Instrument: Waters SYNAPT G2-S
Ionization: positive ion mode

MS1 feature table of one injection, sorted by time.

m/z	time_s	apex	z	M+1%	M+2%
760.573	1280	3.6e2	-	-	-
845.692	1283	1.3e3	-	-	-
717.366	1283	8.3e2	-	-	-
745.542	1283	5.4e2	-	-	-
429.294	1283	4.7e2	-	-	-
175.145	1283	4.6e2	-	-	-
611.352	1283	4.5e2	-	-	-
621.361	1283	4.5e2	-	-	-
516.541	1283	4.5e2	-	-	-
561.359	1283	3.9e2	-	-	-
461.196	1283	3.1e2	-	-	-
836.241	1288	2.0e3	-	-	-
773.588	1288	6.6e2	-	-	-
564.356	1288	6.5e2	-	-	-
668.625	1288	5.4e2	-	-	-
250.193	1288	4.6e2	-	-	-
399.355	1288	4.3e2	-	-	-
679.432	1288	4.3e2	-	-	-
151.097	1288	4.0e2	-	-	-
343.296	1292	7.4e2	-	-	-
328.209	1292	6.8e2	-	-	-
814.638	1292	6.6e2	-	-	-
622.398	1292	5.4e2	-	-	-
717.509	1292	5.1e2	-	-	-
389.251	1292	5.0e2	-	-	-
796.733	1292	4.9e2	-	-	-
379.193	1292	4.8e2	-	-	-
804.653	1292	4.7e2	-	-	-
549.483	1292	4.2e2	-	-	-
523.605	1292	3.6e2	-	-	-
320.218	1295	1.0e3	-	-	-
437.311	1295	6.9e2	-	-	-
835.582	1295	4.5e2	-	-	-
706.134	1300	1.5e3	-	-	-
439.200	1300	7.9e2	-	-	-
841.636	1300	5.7e2	-	-	-
816.657	1300	5.3e2	-	-	-
262.757	1300	5.3e2	-	-	-
649.435	1300	4.7e2	-	-	-
731.531	1300	4.1e2	-	-	-
224.176	1300	4.0e2	-	-	-
365.135	1300	3.9e2	-	-	-
847.692	1300	3.9e2	-	-	-
223.063	1300	3.8e2	-	-	-
335.339	1300	3.6e2	-	-	-
707.124	1304	1.5e3	-	-	-
503.110	1304	9.8e2	-	-	-
246.127	1304	7.4e2	-	-	-
787.587	1304	7.0e2	-	-	-
318.278	1304	7.0e2	-	-	-
539.163	1304	6.8e2	-	-	-
669.618	1304	6.5e2	-	-	-
789.597	1304	4.1e2	-	-	-
808.739	1304	3.6e2	-	-	-
786.599	1308	8.9e2	-	-	-
813.636	1308	7.6e2	-	-	-
761.387	1308	7.5e2	-	-	-
527.245	1308	6.8e2	-	-	-
827.654	1308	6.4e2	-	-	-
733.528	1308	5.4e2	-	-	-
537.485	1308	4.9e2	-	-	-
520.138	1308	3.5e2	-	-	-
185.165	1308	3.2e2	-	-	-
845.680	1312	6.4e2	-	-	-
479.276	1312	6.2e2	-	-	-
297.218	1312	5.5e2	-	-	-
201.934	1312	5.5e2	-	-	-
271.151	1312	5.2e2	-	-	-
747.554	1312	5.1e2	-	-	-
746.562	1312	5.1e2	-	-	-
428.372	1312	4.8e2	-	-	-
577.358	1312	4.1e2	-	-	-
817.654	1317	1.2e3	-	-	-
649.418	1317	5.8e2	-	-	-
814.622	1317	5.1e2	-	-	-
371.063	1317	4.5e2	-	-	-
522.592	1320	8.4e2	-	-	-
804.646	1320	7.4e2	-	-	-
280.189	1320	7.2e2	-	-	-
789.641	1320	6.3e2	-	-	-
760.576	1320	4.9e2	-	-	-
213.847	1320	4.5e2	-	-	-
752.640	1320	3.7e2	-	-	-
226.144	1320	3.7e2	-	-	-
701.406	1324	1.8e3	-	-	-
750.518	1324	6.1e2	-	-	-
144.928	1324	5.8e2	-	-	-
459.466	1324	5.6e2	-	-	-
734.529	1324	5.1e2	-	-	-
719.512	1324	4.9e2	-	-	-
116.891	1324	3.9e2	-	-	-
256.263	1324	3.9e2	-	-	-
270.314	1324	3.7e2	-	-	-
180.102	1324	3.3e2	-	-	-
841.661	1329	1.4e3	-	-	-
788.616	1329	6.4e2	-	-	-
759.556	1329	5.2e2	-	-	-
366.408	1329	3.8e2	-	-	-
184.170	1329	3.8e2	-	-	-
120.102	1332	1.5e3	-	-	-
811.595	1332	8.8e2	-	-	-
611.357	1332	6.5e2	-	-	-
331.152	1332	5.3e2	-	-	-
318.719	1332	4.4e2	-	-	-
234.184	1332	3.9e2	-	-	-
269.266	1332	3.7e2	-	-	-
454.603	1332	3.7e2	-	-	-
744.550	1332	3.3e2	-	-	-
631.106	1337	6.0e2	-	-	-
357.237	1337	5.9e2	-	-	-
561.364	1337	5.1e2	-	-	-
542.261	1337	4.6e2	-	-	-
309.221	1341	1.2e3	-	-	-
787.598	1341	1.1e3	-	-	-
417.034	1341	8.4e2	-	-	-
611.350	1341	7.6e2	-	-	-
802.640	1341	7.3e2	-	-	-
775.617	1341	5.5e2	-	-	-
459.306	1341	5.5e2	-	-	-
166.133	1341	4.9e2	-	-	-
158.154	1341	3.6e2	-	-	-
705.497	1346	7.9e2	-	-	-
415.251	1346	7.6e2	-	-	-
753.475	1346	6.4e2	-	-	-
343.073	1346	6.2e2	-	-	-
381.109	1346	5.9e2	-	-	-
371.325	1346	5.4e2	-	-	-
810.751	1346	4.6e2	-	-	-
829.647	1346	4.3e2	-	-	-
468.387	1346	3.7e2	-	-	-
225.160	1346	3.5e2	-	-	-
722.493	1349	1.6e3	-	-	-
745.540	1349	8.2e2	-	-	-
827.643	1349	7.8e2	-	-	-
787.581	1349	6.3e2	-	-	-
246.124	1349	6.3e2	-	-	-
266.195	1349	6.0e2	-	-	-
407.334	1349	6.0e2	-	-	-
844.667	1349	5.9e2	-	-	-
731.526	1349	5.7e2	-	-	-
677.463	1349	4.7e2	-	-	-
759.575	1349	4.5e2	-	-	-
709.127	1349	4.3e2	-	-	-
470.579	1349	4.0e2	-	-	-
437.237	1349	3.5e2	-	-	-
635.407	1353	6.3e2	-	-	-
776.579	1353	6.3e2	-	-	-
210.182	1358	9.6e2	-	-	-
517.348	1358	6.6e2	-	-	-
439.186	1358	5.9e2	-	-	-
605.395	1358	5.4e2	-	-	-
679.445	1358	5.3e2	-	-	-
702.418	1358	5.2e2	-	-	-
227.200	1358	5.2e2	-	-	-
537.487	1358	4.9e2	-	-	-
813.594	1358	4.7e2	-	-	-
761.594	1358	4.6e2	-	-	-
250.093	1358	4.4e2	-	-	-
549.484	1358	4.3e2	-	-	-
388.251	1358	3.9e2	-	-	-
836.601	1358	3.7e2	-	-	-
845.689	1361	2.2e3	-	-	-
351.098	1361	9.0e2	-	-	-
814.630	1361	7.4e2	-	-	-
289.144	1361	6.7e2	-	-	-
822.749	1361	5.0e2	-	-	-
287.124	1361	4.1e2	-	-	-
355.216	1361	3.6e2	-	-	-
617.435	1361	3.5e2	-	-	-
723.463	1361	3.4e2	-	-	-
748.552	1366	7.4e2	-	-	-
701.420	1366	6.9e2	-	-	-
685.427	1366	6.7e2	-	-	-
814.613	1366	5.9e2	-	-	-
774.591	1366	5.6e2	-	-	-
119.088	1366	4.8e2	-	-	-
789.597	1366	4.5e2	-	-	-
366.160	1370	8.7e2	-	-	-
753.237	1370	6.8e2	-	-	-
527.243	1370	6.4e2	-	-	-
193.170	1370	5.5e2	-	-	-
461.196	1370	5.1e2	-	-	-
272.197	1370	5.1e2	-	-	-
411.179	1370	5.0e2	-	-	-
315.177	1370	4.8e2	-	-	-
238.180	1370	4.2e2	-	-	-
577.518	1370	3.9e2	-	-	-
707.128	1374	1.9e3	-	-	-
839.633	1374	7.4e2	-	-	-
335.121	1374	6.8e2	-	-	-
340.393	1374	5.7e2	-	-	-
318.278	1374	5.6e2	-	-	-
816.662	1374	5.2e2	-	-	-
299.161	1374	5.2e2	-	-	-
522.596	1378	1.2e3	-	-	-
723.517	1378	9.0e2	-	-	-
607.389	1378	8.3e2	-	-	-
439.200	1378	8.0e2	-	-	-
223.215	1378	7.4e2	-	-	-
459.303	1378	7.2e2	-	-	-
